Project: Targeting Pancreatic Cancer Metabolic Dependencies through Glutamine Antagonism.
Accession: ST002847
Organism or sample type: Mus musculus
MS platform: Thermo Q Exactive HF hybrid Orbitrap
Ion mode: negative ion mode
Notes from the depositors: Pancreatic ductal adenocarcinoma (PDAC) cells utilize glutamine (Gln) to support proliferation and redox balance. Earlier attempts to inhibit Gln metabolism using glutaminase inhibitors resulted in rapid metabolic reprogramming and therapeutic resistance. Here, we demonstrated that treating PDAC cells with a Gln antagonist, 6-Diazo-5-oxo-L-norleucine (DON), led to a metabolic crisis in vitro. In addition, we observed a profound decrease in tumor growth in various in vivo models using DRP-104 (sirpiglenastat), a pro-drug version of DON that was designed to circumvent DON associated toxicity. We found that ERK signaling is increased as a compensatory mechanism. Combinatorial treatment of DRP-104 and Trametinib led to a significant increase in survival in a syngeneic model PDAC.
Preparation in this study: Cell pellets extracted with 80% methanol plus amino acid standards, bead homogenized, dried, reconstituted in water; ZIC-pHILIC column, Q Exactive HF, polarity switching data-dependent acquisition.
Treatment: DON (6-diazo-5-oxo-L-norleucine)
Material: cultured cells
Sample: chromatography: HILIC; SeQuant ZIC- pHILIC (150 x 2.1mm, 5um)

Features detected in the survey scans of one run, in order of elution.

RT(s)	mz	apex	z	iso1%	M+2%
1100	122.0233	3.4e4	-	-	-
1101	224.9149	7.9e4	-	-	-
1101	94.9914	5.9e4	-	-	-
1101	116.9048	3.2e4	-	-	-
1103	94.9628	1.0e5	-	-	-
1103	91.0054	5.2e4	-	-	-
1104	128.0357	3.3e4	-	-	-
1106	94.9964	1.0e5	-	-	-
1106	172.9988	3.8e4	-	-	-
1106	116.9506	3.1e4	-	-	-
1110	122.0256	3.3e4	-	-	-
1111	272.8824	5.5e4	-	-	-
1111	93.0176	5.0e4	-	-	-
1111	122.0233	3.5e4	-	-	-
1113	117.9274	1.0e5	-	-	-
1115	133.0130	3.2e4	-	-	-
1117	94.9623	9.6e4	-	-	-
1117	80.9640	7.1e4	-	-	-
1117	122.0244	2.6e4	-	-	-
1118	169.0973	5.1e4	-	-	-
1118	91.0048	4.9e4	-	-	-
1118	185.0810	2.8e4	-	-	-
1119	94.9960	1.0e5	-	-	-
1119	323.1450	9.4e4	1	12	-
1119	91.0365	5.4e4	-	-	-
1119	116.9499	3.2e4	-	-	-
1122	155.9458	4.1e4	-	-	-
1122	179.0553	3.1e4	-	-	-
1123	158.9430	7.5e4	-	-	-
1123	116.9504	2.8e4	-	-	-
1125	91.0369	4.8e4	-	-	-
1126	139.0059	1.5e5	-	-	-
1126	91.0055	5.1e4	-	-	-
1130	74.0236	3.4e4	-	-	-
1132	118.9502	4.2e4	-	-	-
1132	156.9425	2.7e4	-	-	-
1133	128.0348	4.2e4	-	-	-
1134	179.0551	3.1e4	-	-	-
1134	157.1227	2.8e4	-	-	-
1136	170.0200	4.0e4	-	-	-
1137	122.0238	3.4e4	-	-	-
1138	122.0250	3.0e4	-	-	-
1138	258.9025	2.8e4	-	-	-
1140	127.9832	4.6e4	-	-	-
1140	166.0153	2.8e4	-	-	-
1141	111.0075	8.7e4	-	-	-
1141	153.1112	3.0e4	-	-	-
1143	134.9723	2.9e4	-	-	-
1144	94.9961	1.1e5	-	-	-
1144	91.0368	5.3e4	-	-	-
1144	172.9978	4.7e4	-	-	-
1144	116.9500	3.2e4	-	-	-
1144	76.9810	2.6e4	-	-	-
1144	166.0917	2.6e4	-	-	-
1147	94.9948	2.8e4	-	-	-
1148	94.9625	1.1e5	-	-	-
1150	139.0059	1.1e5	-	-	-
1150	94.9966	9.1e4	-	-	-
1151	122.0250	2.9e4	-	-	-
1152	143.9149	2.6e4	-	-	-
1153	155.9461	3.7e4	-	-	-
1155	80.9640	7.6e4	-	-	-
1155	169.0973	5.7e4	1	9	-
1155	172.9150	4.0e4	-	-	-
1155	265.0563	3.2e4	-	-	-
1155	122.0259	3.2e4	-	-	-
1156	319.0622	7.4e4	1	8	-
1156	237.1235	5.5e4	-	-	-
1156	193.1041	3.0e4	-	-	-
1156	146.1001	3.0e4	-	-	-
1158	327.0767	4.9e4	-	-	-
1158	170.0196	3.9e4	-	-	-
1158	313.1848	3.8e4	1	19	-
1159	122.0268	2.7e4	-	-	-
1160	94.9623	9.2e4	-	-	-
1160	321.1988	5.6e4	-	-	-
1162	125.8986	1.0e5	-	-	-
1162	185.0897	3.9e4	-	-	-
1163	122.0283	2.9e4	-	-	-
1165	91.0364	5.3e4	-	-	-
1167	122.0248	3.1e4	-	-	-
1168	94.9626	1.0e5	-	-	-
1168	91.0050	5.2e4	-	-	-
1168	172.9158	4.4e4	-	-	-
1169	114.9350	1.9e5	-	-	-
1169	188.9388	3.8e4	-	-	-
1172	170.0198	3.3e4	-	-	-
1172	122.0282	3.1e4	-	-	-
1173	126.9038	1.2e5	-	-	-
1175	94.9627	9.8e4	-	-	-
1175	172.9166	4.5e4	-	-	-
1176	170.0198	2.9e4	-	-	-
1177	167.0569	2.8e4	-	-	-
1179	94.9961	1.0e5	-	-	-
1179	122.0266	3.0e4	-	-	-
1180	91.0367	5.4e4	-	-	-
1180	118.9503	3.0e4	-	-	-
1182	94.9631	7.9e4	-	-	-
1183	94.9913	9.3e4	-	-	-
1186	127.9832	4.2e4	-	-	-
1190	170.0198	3.1e4	-	-	-
1191	91.0055	5.4e4	-	-	-
1194	94.9963	1.0e5	-	-	-
1195	158.9431	5.6e4	-	-	-
1197	91.0365	5.5e4	-	-	-
1197	172.9981	4.9e4	-	-	-
1198	139.0058	1.0e5	-	-	-
1198	122.0278	3.1e4	-	-	-
1199	125.8986	1.1e5	-	-	-
1201	114.9350	1.9e5	-	-	-
1202	122.0256	2.7e4	-	-	-
1207	172.9992	4.2e4	-	-	-
1207	128.0358	3.0e4	-	-	-
1209	94.9628	1.1e5	-	-	-
1209	91.0054	5.6e4	-	-	-
1210	94.9958	7.1e4	-	-	-
1210	172.9154	5.0e4	-	-	-
1210	127.9825	4.3e4	-	-	-
1210	155.9460	4.2e4	-	-	-
1213	94.9623	9.6e4	-	-	-
1213	93.0176	5.6e4	-	-	-
1213	235.0779	4.3e4	-	-	-
1214	127.9833	3.8e4	-	-	-
1214	122.0230	3.0e4	-	-	-
1214	293.0622	2.8e4	-	-	-
1215	178.0587	4.2e4	-	-	-
1217	155.9459	4.6e4	-	-	-
1218	205.0937	1.7e5	-	-	-
1218	195.0855	1.2e5	-	-	-
1218	94.9961	1.1e5	-	-	-
1218	245.0862	5.8e4	-	-	-
1218	182.1084	3.0e4	-	-	-
1218	122.0246	2.8e4	-	-	-
1219	174.1063	3.3e4	-	-	-
1219	170.0200	2.8e4	-	-	-
1219	145.0970	2.8e4	-	-	-
1221	187.0701	4.2e4	-	-	-
1221	303.0706	3.1e4	-	-	-
1221	183.0662	3.0e4	-	-	-
1221	179.0552	2.7e4	-	-	-
1222	122.0220	2.6e4	-	-	-
1223	114.9350	1.6e5	-	-	-
1223	94.9624	9.4e4	-	-	-
1223	94.9959	8.5e4	-	-	-
1224	169.0974	6.0e4	-	-	-
1224	122.0233	3.1e4	-	-	-
1227	311.0580	3.0e4	-	-	-
1228	238.8909	9.7e4	-	-	-
1228	158.9431	4.9e4	-	-	-
1228	91.0055	4.7e4	-	-	-
1228	172.9167	3.7e4	-	-	-
1228	127.9833	3.0e4	-	-	-
1228	170.0198	3.0e4	-	-	-
1230	114.9350	1.6e5	-	-	-
1230	125.8986	1.1e5	-	-	-
1230	122.0255	2.8e4	-	-	-
1232	122.0244	2.9e4	-	-	-
1235	156.9428	2.7e4	-	-	-
1236	94.9914	1.0e5	1	3	-
1236	91.0051	5.7e4	-	-	-
1236	172.9156	4.2e4	-	-	-
1236	127.9826	3.7e4	-	-	-
1236	122.0261	2.9e4	-	-	-
1238	94.9625	1.0e5	-	-	-
1239	146.9646	2.9e4	-	-	-
1239	122.0228	2.7e4	-	-	-
1240	114.9350	1.6e5	-	-	-
1240	91.0369	5.4e4	-	-	-
1242	167.0567	2.6e4	-	-	-
1246	93.0176	4.9e4	-	-	-
1247	170.0199	3.5e4	-	-	-
1250	114.9350	1.6e5	-	-	-
1250	122.0239	3.2e4	-	-	-
1251	157.1227	2.6e4	-	-	-
1252	94.9965	9.3e4	-	-	-
1252	155.9461	4.6e4	-	-	-
1254	172.9165	4.8e4	-	-	-
1256	91.0054	5.6e4	-	-	-
1259	173.1037	4.8e4	-	-	-
1259	172.9988	4.6e4	-	-	-
1259	128.0356	3.4e4	-	-	-
1259	166.0926	2.6e4	-	-	-
1261	94.9960	1.0e5	-	-	-
1263	127.9831	4.1e4	-	-	-
1263	170.0198	2.9e4	-	-	-
1263	166.0151	2.6e4	-	-	-
1266	114.9350	1.7e5	-	-	-
1269	91.0364	5.4e4	-	-	-
1269	166.0916	2.6e4	-	-	-
1272	122.0243	3.0e4	-	-	-
1273	94.9627	1.1e5	-	-	-
1273	158.9432	6.1e4	-	-	-
1274	155.9459	4.7e4	-	-	-
1274	172.9169	4.5e4	-	-	-
1274	127.9831	4.1e4	-	-	-
1274	166.0152	2.6e4	-	-	-
1276	94.9914	1.4e5	-	-	-
1276	94.9629	1.0e5	-	-	-
1279	94.9963	1.1e5	-	-	-
1279	91.0367	5.4e4	-	-	-
